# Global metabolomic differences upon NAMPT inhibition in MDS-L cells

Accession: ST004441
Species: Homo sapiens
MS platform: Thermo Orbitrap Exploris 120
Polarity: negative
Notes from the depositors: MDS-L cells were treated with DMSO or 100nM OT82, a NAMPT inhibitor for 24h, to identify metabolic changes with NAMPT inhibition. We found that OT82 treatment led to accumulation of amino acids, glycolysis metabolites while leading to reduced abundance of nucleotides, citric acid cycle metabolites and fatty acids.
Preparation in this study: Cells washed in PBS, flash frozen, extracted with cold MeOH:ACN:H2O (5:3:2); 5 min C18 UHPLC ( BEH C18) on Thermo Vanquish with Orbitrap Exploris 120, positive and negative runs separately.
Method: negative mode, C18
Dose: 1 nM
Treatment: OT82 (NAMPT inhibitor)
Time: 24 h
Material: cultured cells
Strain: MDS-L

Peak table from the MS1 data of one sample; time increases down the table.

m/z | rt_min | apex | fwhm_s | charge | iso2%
121.030 | 4.27 | 7.6e4 | 1 | - | -
124.002 | 4.27 | 3.8e4 | 6 | - | -
434.949 | 4.27 | 3.5e4 | 6 | - | -
106.041 | 4.28 | 1.7e5 | 14 | - | -
89.024 | 4.28 | 1.3e5 | 17 | - | -
192.911 | 4.28 | 1.1e5 | 10 | - | -
96.960 | 4.28 | 1.4e5 | 5 | - | -
115.051 | 4.28 | 1.0e5 | 20 | - | -
78.959 | 4.30 | 1.3e5 | 6 | - | -
109.041 | 4.32 | 1.0e5 | 2 | - | -
127.040 | 4.34 | 3.7e4 | 15 | - | -
107.025 | 4.36 | 2.9e4 | 6 | - | -
109.041 | 4.36 | 1.2e5 | 3 | - | -
96.960 | 4.38 | 1.4e5 | 4 | - | -
124.040 | 4.39 | 7.7e4 | 2 | 1 | -
136.892 | 4.40 | 1.3e5 | 1 | - | -
78.959 | 4.40 | 1.1e5 | 19 | - | -
93.021 | 4.41 | 1.2e5 | 9 | - | -
113.024 | 4.41 | 7.3e4 | 42 | - | -
96.960 | 4.43 | 1.3e5 | 4 | - | -
109.041 | 4.43 | 1.0e5 | 5 | - | -
97.041 | 4.44 | 1.1e5 | 17 | - | -
94.030 | 4.44 | 3.8e4 | 23 | - | -
136.892 | 4.45 | 1.5e5 | 6 | - | -
121.030 | 4.45 | 8.7e4 | 9 | - | -
97.041 | 4.49 | 8.5e4 | 2 | - | -
106.041 | 4.50 | 1.2e5 | 8 | - | -
109.041 | 4.50 | 1.0e5 | 3 | - | -
93.021 | 4.51 | 1.2e5 | 7 | - | -
115.051 | 4.51 | 1.1e5 | 12 | - | -
86.025 | 4.52 | 1.0e5 | 21 | - | -
124.040 | 4.52 | 7.6e4 | 8 | - | -
136.892 | 4.53 | 1.3e5 | 3 | - | -
96.960 | 4.53 | 1.2e5 | 3 | - | -
160.893 | 4.53 | 1.2e5 | 8 | - | -
121.030 | 4.53 | 9.2e4 | 4 | - | -
127.040 | 4.53 | 3.5e4 | 13 | - | -
97.041 | 4.54 | 1.1e5 | 11 | - | -
95.025 | 4.54 | 7.8e4 | 12 | - | -
118.016 | 4.54 | 3.4e4 | 15 | - | -
143.035 | 4.54 | 3.0e4 | 25 | - | -
89.024 | 4.54 | 1.3e5 | 19 | - | -
109.041 | 4.56 | 8.9e4 | 2 | - | -
136.892 | 4.56 | 1.2e5 | 1 | - | -
121.030 | 4.56 | 8.6e4 | 2 | - | -
156.895 | 4.57 | 1.0e5 | 8 | - | -
124.040 | 4.59 | 8.0e4 | 2 | - | -
113.024 | 4.60 | 6.9e4 | 14 | - | -
156.895 | 4.62 | 9.9e4 | 10 | - | -
121.030 | 4.62 | 9.4e4 | 2 | - | -
124.040 | 4.62 | 7.6e4 | 1 | - | -
96.960 | 4.64 | 1.3e5 | 5 | - | -
93.021 | 4.64 | 1.2e5 | 5 | - | -
113.036 | 4.64 | 7.5e4 | 30 | - | -
121.030 | 4.64 | 9.8e4 | 2 | - | -
136.892 | 4.67 | 1.2e5 | 2 | - | -
96.960 | 4.67 | 1.2e5 | 2 | - | -
160.893 | 4.67 | 1.2e5 | 3 | - | -
86.025 | 4.67 | 1.1e5 | 11 | - | -
109.041 | 4.67 | 9.1e4 | 9 | - | -
124.040 | 4.68 | 7.9e4 | 3 | - | -
121.030 | 4.68 | 8.9e4 | 3 | - | -
97.041 | 4.69 | 9.7e4 | 2 | - | -
136.892 | 4.72 | 1.4e5 | 6 | - | -
95.025 | 4.72 | 7.5e4 | 16 | - | -
94.030 | 4.73 | 3.5e4 | 14 | - | -
113.024 | 4.73 | 7.1e4 | 11 | - | -
127.040 | 4.73 | 3.4e4 | 2 | - | -
160.893 | 4.75 | 1.2e5 | 11 | - | -
96.960 | 4.75 | 1.2e5 | 9 | - | -
86.025 | 4.76 | 1.2e5 | 4 | - | -
97.041 | 4.76 | 1.1e5 | 4 | - | -
121.030 | 4.78 | 9.9e4 | 8 | - | -
109.041 | 4.78 | 9.2e4 | 1 | - | -
97.041 | 4.81 | 9.8e4 | 1 | - | -
127.040 | 4.81 | 3.3e4 | 6 | - | -
94.030 | 4.82 | 3.2e4 | 3 | - | -
97.041 | 4.83 | 1.2e5 | 2 | - | -
118.016 | 4.83 | 3.5e4 | 11 | - | -
143.035 | 4.84 | 2.9e4 | 4 | - | -
109.041 | 4.86 | 8.6e4 | 6 | - | -
97.041 | 4.87 | 9.6e4 | 1 | - | -
124.040 | 4.87 | 8.9e4 | 6 | - | -
118.016 | 4.87 | 3.5e4 | 3 | - | -
94.030 | 4.88 | 3.2e4 | 6 | - | -
132.924 | 4.91 | 1.1e5 | 36 | - | -
121.030 | 4.91 | 9.7e4 | 6 | - | -
109.041 | 4.91 | 6.8e4 | 2 | - | -
86.025 | 4.91 | 1.3e5 | 9 | - | -
109.041 | 4.93 | 7.2e4 | 3 | - | -
97.041 | 4.95 | 1.0e5 | 5 | - | -
121.030 | 4.95 | 9.3e4 | 3 | - | -
120.032 | 4.95 | 1.2e5 | 38 | - | -
96.960 | 4.96 | 1.2e5 | 2 | - | -
